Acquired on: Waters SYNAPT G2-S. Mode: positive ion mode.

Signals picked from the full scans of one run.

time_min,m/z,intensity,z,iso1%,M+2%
5.33,275.137,1.9e3,-,-,-
5.33,272.904,5.5e2,-,-,-
5.33,193.915,4.2e2,-,-,-
5.33,308.907,3.8e2,-,-,-
5.35,183.120,9.8e2,-,-,-
5.35,278.862,6.2e2,-,-,-
5.35,131.082,5.1e2,-,-,-
5.35,270.932,5.0e2,-,-,-
5.35,224.924,4.5e2,-,-,-
5.35,257.878,4.2e2,-,-,-
5.35,234.952,4.2e2,-,-,-
5.36,128.104,8.6e2,-,-,-
5.36,318.831,5.0e2,-,-,-
5.36,176.939,4.2e2,-,-,-
5.36,215.879,3.7e2,-,-,-
5.38,316.275,1.5e3,-,-,-
5.38,247.914,8.7e2,-,-,-
5.38,293.877,7.6e2,-,-,-
5.38,297.275,5.4e2,-,-,-
5.38,133.909,5.4e2,-,-,-
5.38,164.905,5.2e2,-,-,-
5.38,140.993,4.3e2,-,-,-
5.41,102.084,5.3e3,1,7,-
5.41,321.190,1.0e3,-,-,-
5.41,159.119,4.1e2,-,-,-
5.41,258.883,4.0e2,-,-,-
5.41,124.961,4.0e2,-,-,-
5.43,519.334,9.8e2,2,54,-
5.43,494.827,9.5e2,2,59,-
5.43,465.805,8.7e2,-,-,-
5.43,534.801,5.0e2,-,-,-
5.43,192.930,4.7e2,-,-,-
5.43,155.156,3.9e2,-,-,-
5.43,466.796,3.7e2,-,-,-
5.43,226.941,3.4e2,-,-,-
5.44,989.715,7.2e3,1,66,19
5.44,508.338,4.6e3,2,62,-
5.44,585.483,1.0e3,-,-,-
5.44,1015.723,9.0e2,-,-,-
5.44,158.098,8.3e2,-,-,-
5.44,159.970,6.2e2,-,-,-
5.44,219.951,6.1e2,-,-,-
5.44,202.118,5.8e2,-,-,-
5.44,353.242,5.6e2,-,-,-
5.44,168.921,5.0e2,-,-,-
5.44,312.206,4.6e2,-,-,-
5.44,324.202,4.5e2,-,-,-
5.44,163.926,4.2e2,-,-,-
5.44,184.932,4.1e2,-,-,-
5.46,338.236,4.1e3,1,19,-
5.46,184.176,1.8e3,-,-,-
5.46,159.067,1.5e3,-,-,-
5.46,176.097,1.2e3,-,-,-
5.46,263.892,8.6e2,-,-,-
5.46,214.030,8.5e2,-,-,-
5.46,351.862,7.6e2,-,-,-
5.46,280.263,6.7e2,-,-,-
5.46,354.214,5.9e2,-,-,-
5.46,354.233,5.8e2,-,-,-
5.46,339.874,5.2e2,-,-,-
5.46,259.988,4.8e2,-,-,-
5.46,197.921,4.6e2,-,-,-
5.46,229.876,3.8e2,-,-,-
5.46,351.297,3.7e2,-,-,-
5.48,395.069,1.6e3,-,-,-
5.48,198.054,1.2e3,-,-,-
5.48,336.905,7.3e2,-,-,-
5.48,296.876,6.5e2,-,-,-
5.48,213.936,6.5e2,-,-,-
5.48,185.932,5.3e2,-,-,-
5.48,226.891,3.9e2,-,-,-
5.50,341.137,1.0e4,1,18,-
5.50,114.085,7.9e3,1,10,-
5.50,363.124,2.2e3,-,-,-
5.50,264.088,2.2e3,-,-,-
5.50,190.032,1.1e3,-,-,-
5.50,394.061,1.0e3,-,-,-
5.50,219.943,7.0e2,-,-,-
5.50,133.062,6.4e2,-,-,-
5.50,202.906,6.0e2,-,-,-
5.50,332.184,5.9e2,-,-,-
5.50,191.042,5.8e2,-,-,-
5.50,238.084,4.6e2,-,-,-
5.50,314.313,4.5e2,-,-,-
5.50,329.887,4.4e2,-,-,-
5.50,302.229,3.8e2,-,-,-
5.50,202.883,3.8e2,-,-,-
5.51,207.997,7.5e2,-,-,-
5.51,162.907,6.4e2,-,-,-
5.51,412.827,5.3e2,-,-,-
5.51,151.149,4.6e2,-,-,-
5.51,408.852,4.3e2,-,-,-
5.51,169.092,3.4e2,-,-,-
5.53,172.938,7.2e2,-,-,-
5.53,138.988,5.4e2,-,-,-
5.53,322.253,4.4e2,-,-,-
5.53,308.897,4.3e2,-,-,-
5.53,250.140,3.8e2,-,-,-
5.53,193.168,3.8e2,-,-,-
5.55,221.089,1.6e3,-,-,-
5.55,261.169,1.5e3,-,-,-
5.55,132.099,9.0e2,-,-,-
5.55,323.871,7.1e2,-,-,-
5.55,256.913,6.1e2,-,-,-
5.55,250.175,5.6e2,-,-,-
5.55,247.904,5.2e2,-,-,-
5.55,210.945,5.2e2,-,-,-
5.55,165.166,5.0e2,-,-,-
5.55,257.271,4.3e2,-,-,-
5.55,144.991,3.8e2,-,-,-
5.56,273.916,6.6e2,-,-,-
5.56,167.147,5.6e2,-,-,-
5.56,436.766,4.6e2,-,-,-
5.56,105.063,4.2e2,-,-,-
5.56,258.174,4.0e2,-,-,-
5.58,271.202,2.1e3,-,-,-
5.58,1001.387,7.1e2,-,-,-
5.58,130.005,4.4e2,-,-,-
5.58,134.940,4.0e2,-,-,-
5.58,195.184,3.6e2,-,-,-
5.60,245.915,8.4e2,-,-,-
5.60,141.934,8.3e2,-,-,-
5.60,466.293,7.4e2,-,-,-
5.60,228.249,5.7e2,-,-,-
5.60,241.973,5.5e2,-,-,-
5.60,145.035,4.8e2,-,-,-
5.60,183.968,3.6e2,-,-,-
5.62,136.920,1.8e3,-,-,-
5.62,384.827,9.6e2,-,-,-
5.62,185.931,6.1e2,-,-,-
5.62,392.873,5.2e2,-,-,-
5.62,159.959,4.4e2,-,-,-
5.63,599.504,9.7e3,1,36,11
5.63,225.125,1.4e3,-,-,-
5.63,263.889,8.3e2,-,-,-
5.63,169.910,7.9e2,-,-,-
5.63,303.918,7.8e2,-,-,-
5.63,375.904,6.0e2,-,-,-
5.63,355.850,4.8e2,-,-,-
5.63,186.932,4.6e2,-,-,-
5.63,239.976,4.4e2,-,-,-
5.63,183.940,3.9e2,-,-,-
5.63,398.252,3.9e2,-,-,-
5.63,220.876,3.6e2,-,-,-
5.65,114.964,1.3e3,-,-,-
5.65,149.133,1.3e3,-,-,-
5.65,508.833,1.1e3,-,-,-
5.65,249.177,8.9e2,-,-,-
5.65,242.905,5.8e2,-,-,-
5.65,335.904,5.3e2,-,-,-
5.65,181.934,5.2e2,-,-,-
5.65,211.107,5.2e2,-,-,-
5.65,234.962,4.7e2,-,-,-
5.65,519.333,4.3e2,-,-,-
5.65,110.970,4.1e2,-,-,-
5.65,159.119,3.8e2,-,-,-
5.65,267.926,3.7e2,-,-,-
5.68,585.485,3.4e3,-,-,-
5.68,610.494,3.3e3,-,-,-
5.68,193.147,3.0e3,2,38,-
5.68,1015.727,1.4e3,1,61,-
5.68,209.954,9.9e2,-,-,-
5.68,231.137,8.8e2,-,-,-
5.68,321.279,6.9e2,-,-,-
5.68,340.330,4.8e2,-,-,-
5.68,195.940,4.5e2,-,-,-
5.68,209.090,4.4e2,-,-,-
5.70,130.156,4.3e3,-,-,-
5.70,427.284,2.7e3,1,25,-
5.70,338.230,1.2e3,-,-,-
5.70,494.829,1.1e3,-,-,-
5.70,348.933,6.7e2,-,-,-
5.70,177.963,6.1e2,-,-,-
5.70,1000.714,5.6e2,-,-,-
5.70,179.923,5.5e2,-,-,-
5.70,192.930,5.2e2,-,-,-
5.70,335.229,4.1e2,-,-,-
5.70,111.085,4.1e2,-,-,-
5.70,231.909,3.5e2,-,-,-
5.71,272.212,5.3e3,1,18,-
5.71,465.808,8.7e2,-,-,-
5.71,165.130,4.8e2,-,-,-
5.71,291.889,4.8e2,-,-,-
5.71,324.201,3.8e2,-,-,-
5.73,321.169,1.7e3,-,-,-
5.73,495.332,1.6e3,-,-,-
5.73,143.957,1.2e3,-,-,-
5.73,154.968,7.3e2,-,-,-
5.73,207.185,5.8e2,-,-,-
5.73,158.981,5.7e2,-,-,-
5.73,548.332,5.2e2,-,-,-
5.73,414.904,4.8e2,-,-,-
5.75,679.920,3.2e3,2,91,-
5.75,283.204,2.7e3,1,14,-
5.75,112.046,1.2e3,-,-,-
5.75,237.957,8.2e2,-,-,-
5.75,281.276,7.6e2,-,-,-
5.75,400.267,6.9e2,-,-,-
5.75,177.118,6.7e2,-,-,-
5.75,114.954,5.5e2,-,-,-
5.75,157.047,5.4e2,-,-,-
5.75,447.245,4.9e2,-,-,-
5.75,328.272,4.8e2,-,-,-
5.75,206.166,4.0e2,-,-,-
5.75,397.855,3.8e2,-,-,-
5.75,125.961,3.2e2,-,-,-
5.76,158.963,3.7e3,-,-,-
5.76,255.901,9.3e2,-,-,-
5.76,197.919,7.7e2,-,-,-
5.76,130.998,6.4e2,-,-,-
5.76,373.869,6.3e2,-,-,-
5.76,185.893,5.4e2,-,-,-
5.76,105.063,4.1e2,-,-,-
5.78,293.880,7.3e2,-,-,-
5.78,277.244,7.3e2,-,-,-
5.78,179.149,5.5e2,-,-,-
5.78,303.264,5.4e2,-,-,-
5.78,253.858,4.4e2,-,-,-
5.78,348.114,4.4e2,-,-,-
5.78,195.130,4.2e2,-,-,-
5.78,408.847,4.2e2,-,-,-
5.80,262.883,1.4e3,-,-,-
5.80,209.994,9.6e2,-,-,-
5.80,235.187,7.3e2,-,-,-
5.80,267.977,6.4e2,-,-,-
5.80,285.911,5.3e2,-,-,-
5.80,1001.719,4.6e2,-,-,-
5.80,219.188,4.5e2,-,-,-
5.80,176.939,4.3e2,-,-,-
5.80,111.110,4.1e2,-,-,-
5.80,159.119,4.0e2,-,-,-
5.80,167.146,3.8e2,-,-,-
5.82,156.044,5.4e3,-,-,-
5.82,218.943,4.3e3,-,-,-
5.82,672.909,3.5e3,2,76,-
5.82,319.175,1.7e3,-,-,-
5.82,307.895,1.7e3,-,-,-
5.82,251.926,8.4e2,-,-,-
5.82,158.099,7.3e2,-,-,-
5.82,333.213,6.3e2,-,-,-
5.82,272.906,5.7e2,-,-,-
5.83,565.418,1.8e3,-,-,-
5.83,102.005,1.3e3,-,-,-
5.83,260.910,6.3e2,3,73,-
5.83,195.183,4.5e2,-,-,-
5.85,271.203,4.3e3,-,-,-
5.85,209.953,8.6e2,-,-,-
5.85,883.771,6.8e2,-,-,-
5.85,193.168,5.7e2,-,-,-
5.85,330.890,5.4e2,-,-,-
5.85,270.939,4.6e2,-,-,-
5.85,103.948,4.1e2,-,-,-
5.87,371.280,7.1e2,-,-,-
5.87,396.850,6.7e2,-,-,-
5.87,319.993,5.6e2,-,-,-
5.87,194.963,5.6e2,-,-,-
5.87,131.968,5.1e2,-,-,-
5.87,312.204,4.3e2,-,-,-
5.87,372.312,3.8e2,-,-,-
5.88,300.232,8.9e3,2,34,-
5.88,223.923,1.7e3,-,-,-
5.88,201.898,1.6e3,-,-,-
5.88,441.857,1.1e3,-,-,-
5.88,302.229,7.4e2,-,-,-
5.88,101.957,6.5e2,-,-,-
5.88,206.960,4.7e2,-,-,-
5.88,366.189,4.6e2,-,-,-
5.90,117.930,3.8e3,-,-,-
5.90,236.957,3.7e3,-,-,-
5.90,151.923,2.3e3,-,-,-
5.90,181.993,1.6e3,-,-,-
5.90,193.926,1.5e3,-,-,-
5.90,202.191,1.3e3,-,-,-
5.90,219.948,9.7e2,-,-,-
5.90,295.161,8.7e2,-,-,-
5.90,202.906,7.3e2,-,-,-
5.90,275.173,7.2e2,-,-,-
5.90,214.905,5.8e2,-,-,-
5.90,216.947,5.5e2,-,-,-
5.90,416.291,5.0e2,-,-,-
5.90,140.994,4.9e2,-,-,-
5.90,266.941,4.3e2,-,-,-
5.90,341.886,3.7e2,-,-,-
5.90,225.929,3.6e2,-,-,-
5.92,338.235,4.7e3,-,-,-
5.92,123.112,3.3e3,1,14,-
5.92,182.969,2.6e3,-,-,-
5.92,184.177,2.4e3,-,-,-
5.92,214.931,2.0e3,-,-,-
5.92,255.180,7.8e2,-,-,-
5.92,242.231,7.8e2,-,-,-
5.92,128.104,5.7e2,-,-,-
5.92,153.128,5.7e2,-,-,-
5.92,257.270,4.6e2,-,-,-
5.92,126.969,4.5e2,-,-,-
5.92,201.874,4.4e2,-,-,-
5.92,159.960,4.3e2,-,-,-
5.92,179.924,3.5e2,-,-,-
5.95,209.957,7.2e2,-,-,-
5.95,242.905,6.4e2,-,-,-
5.95,165.925,6.3e2,-,-,-
5.95,321.278,4.9e2,-,-,-
5.96,191.949,6.0e3,-,-,-
5.96,279.893,1.9e3,-,-,-
5.96,134.940,6.2e2,-,-,-
5.96,168.921,5.8e2,-,-,-
5.96,375.904,5.2e2,-,-,-
5.96,297.274,4.8e2,-,-,-
5.98,149.907,1.9e3,-,-,-
5.98,273.920,9.4e2,-,-,-
5.98,240.903,5.9e2,-,-,-
5.98,220.948,4.7e2,-,-,-
5.98,158.925,4.6e2,-,-,-
5.98,243.141,3.9e2,-,-,-
5.98,308.906,3.8e2,-,-,-
6.00,244.247,2.7e3,-,-,-
6.00,378.323,1.3e3,-,-,-
6.00,398.251,6.2e2,-,-,-
6.00,219.942,5.8e2,-,-,-
6.00,156.081,5.2e2,-,-,-
6.00,393.293,4.7e2,-,-,-
6.00,335.904,4.1e2,-,-,-
6.02,337.316,1.6e3,-,-,-
6.02,218.881,9.1e2,-,-,-
6.02,1000.718,6.5e2,-,-,-
6.02,260.910,5.5e2,-,-,-
6.02,304.267,4.3e2,-,-,-
6.03,223.110,1.7e3,-,-,-
6.03,144.174,1.1e3,-,-,-
6.03,637.469,1.1e3,-,-,-
6.03,555.464,5.9e2,-,-,-
6.03,167.146,3.8e2,-,-,-
6.03,105.063,3.7e2,-,-,-
6.05,300.232,7.6e3,-,-,-
6.05,436.766,1.3e3,2,73,-
6.05,250.176,1.3e3,-,-,-
6.05,466.292,1.2e3,-,-,-
6.05,479.800,9.9e2,2,86,-
6.05,621.492,9.8e2,-,-,-
6.05,396.850,7.2e2,-,-,-
6.05,278.213,6.3e2,-,-,-
6.05,286.232,5.9e2,-,-,-
6.05,396.236,5.6e2,-,-,-
6.07,229.171,2.3e3,-,-,-
6.07,548.331,1.8e3,2,63,-
6.07,442.360,7.7e2,-,-,-
6.07,138.950,6.9e2,-,-,-
6.07,294.893,6.2e2,-,-,-
6.07,203.130,4.0e2,-,-,-
6.08,377.319,4.4e3,-,-,-
6.08,534.822,1.5e3,-,-,-
6.08,179.113,8.7e2,-,-,-
6.08,535.305,8.6e2,-,-,-
6.08,357.892,7.4e2,-,-,-
6.08,423.286,6.3e2,-,-,-
6.08,253.110,3.8e2,-,-,-
6.08,195.130,3.8e2,-,-,-
6.10,508.337,8.2e3,2,69,-
6.10,327.241,8.1e3,1,15,-
6.10,1015.726,7.1e3,1,59,17
6.10,494.828,3.9e3,2,70,-
6.10,365.206,3.1e3,1,23,-
6.10,519.331,2.4e3,2,43,-
6.10,465.805,1.5e3,-,-,-
6.10,133.083,1.1e3,-,-,-
6.10,575.298,9.5e2,-,-,-
6.10,372.310,9.2e2,-,-,-
6.10,344.272,9.1e2,-,-,-
6.10,177.118,6.5e2,-,-,-
6.10,153.128,3.5e2,-,-,-
6.12,165.131,5.3e2,-,-,-
6.12,285.912,4.4e2,-,-,-
6.12,219.189,4.3e2,-,-,-
6.12,151.149,4.1e2,-,-,-
6.12,159.971,4.0e2,-,-,-
6.14,400.267,1.8e3,-,-,-
6.14,245.156,1.2e3,-,-,-
6.14,449.272,1.0e3,-,-,-
6.14,270.934,6.2e2,-,-,-
6.14,317.086,6.0e2,-,-,-
6.14,335.230,5.4e2,-,-,-
6.14,289.156,4.9e2,-,-,-
6.14,385.890,4.6e2,-,-,-
6.14,135.990,3.5e2,-,-,-
6.15,427.285,1.1e4,1,22,-
6.15,328.920,1.0e3,-,-,-
6.15,275.172,9.8e2,-,-,-
6.15,275.918,7.4e2,-,-,-
6.15,367.878,6.4e2,-,-,-
6.15,355.851,5.5e2,-,-,-
6.15,329.888,4.4e2,-,-,-
6.15,347.899,3.9e2,-,-,-
6.15,363.839,3.3e2,-,-,-
6.17,164.043,3.7e3,-,-,-
6.17,363.211,1.9e3,-,-,-
6.17,275.174,1.3e3,-,-,-
6.17,467.323,9.4e2,-,-,-
6.17,355.331,7.1e2,-,-,-
6.17,338.319,6.6e2,-,-,-
6.17,332.185,6.1e2,-,-,-
